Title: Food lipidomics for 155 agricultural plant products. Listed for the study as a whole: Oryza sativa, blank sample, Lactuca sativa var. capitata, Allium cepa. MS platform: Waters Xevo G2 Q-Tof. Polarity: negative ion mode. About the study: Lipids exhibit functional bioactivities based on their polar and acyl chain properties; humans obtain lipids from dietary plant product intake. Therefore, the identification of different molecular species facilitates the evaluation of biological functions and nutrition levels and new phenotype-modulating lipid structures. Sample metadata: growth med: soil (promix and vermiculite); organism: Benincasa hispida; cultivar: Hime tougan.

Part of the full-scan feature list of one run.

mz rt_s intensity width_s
195.812 4 8.2e2 6
197.811 11 7.7e2 4
133.029 15 2.6e3 4
340.083 15 2.1e3 7
339.072 15 1.5e3 6
341.088 16 2.1e5 7
179.035 16 1.7e4 7
161.025 16 1.1e4 6
325.093 16 6.5e3 6
447.152 16 4.2e3 4
177.019 16 3.6e3 6
355.103 16 2.8e3 4
287.078 16 1.3e3 7
385.081 16 1.3e3 6
431.101 16 1.1e3 6
128.960 16 1.0e3 4
173.009 17 3.8e3 5
142.999 17 3.6e3 5
112.987 17 2.3e3 6
135.046 17 8.1e2 6
683.184 18 1.5e4 5
193.051 18 5.7e3 7
404.085 20 1.9e3 6
100.933 20 1.1e3 5
178.843 21 2.2e3 8
176.844 21 1.7e3 8
158.979 21 8.3e2 8
465.953 23 1.8e3 3
467.955 23 1.5e3 2
132.870 24 8.0e2 4
465.953 28 1.2e3 3
219.844 31 1.1e3 2
221.843 32 7.7e2 7
255.825 33 8.2e2 4
180.841 34 1.1e3 4
176.841 36 8.1e2 3
221.845 39 9.0e2 5
221.843 42 9.1e2 7
178.843 45 1.4e3 40
197.809 49 8.1e2 8
219.847 57 1.4e3 30
221.844 57 9.5e2 19
197.809 61 9.3e2 5
197.810 64 7.9e2 4
341.086 67 1.0e3 2
219.846 71 1.3e3 14
176.843 72 1.0e3 47
293.212 75 1.8e3 6
219.848 75 1.3e3 2
738.354 77 1.5e3 6
675.360 77 1.8e3 5
197.808 77 1.2e3 6
721.366 77 4.7e3 7
711.334 77 9.2e2 6
109.041 77 7.9e2 3
100.934 78 9.8e2 9
195.811 79 9.0e2 4
738.363 80 8.0e2 2
219.846 80 1.4e3 11
221.842 81 1.0e3 12
221.843 88 8.8e2 5
255.823 88 8.0e2 5
481.255 90 1.3e3 5
100.934 91 1.7e3 9
559.314 92 3.8e4 5
513.309 92 8.4e3 6
549.285 92 8.0e3 5
576.304 92 6.0e3 6
277.219 92 2.1e3 8
638.177 92 1.8e3 7
674.156 92 1.2e3 6
158.976 92 1.1e3 9
598.326 93 9.3e2 4
197.810 98 1.1e3 7
219.846 98 1.5e3 32
483.274 98 1.2e3 5
221.843 98 9.7e2 21
109.041 99 8.6e2 6
476.284 100 1.2e3 4
476.277 100 1.5e3 4
197.808 101 8.6e2 2
195.809 101 8.8e2 2
195.812 106 9.0e2 18
195.810 108 8.0e2 4
561.329 109 1.5e3 4
485.284 110 1.1e4 4
197.808 116 1.3e3 9
452.279 117 1.3e3 4
180.842 119 7.8e2 3
221.842 122 1.2e3 4
180.840 124 8.2e2 6
219.848 125 1.3e3 3
655.210 126 1.5e3 3
563.345 128 7.8e2 2
493.293 130 1.6e3 4
610.375 131 1.1e4 5
550.355 131 1.3e3 5
219.844 135 1.2e3 5
255.823 137 9.0e2 5
176.841 138 1.2e3 3
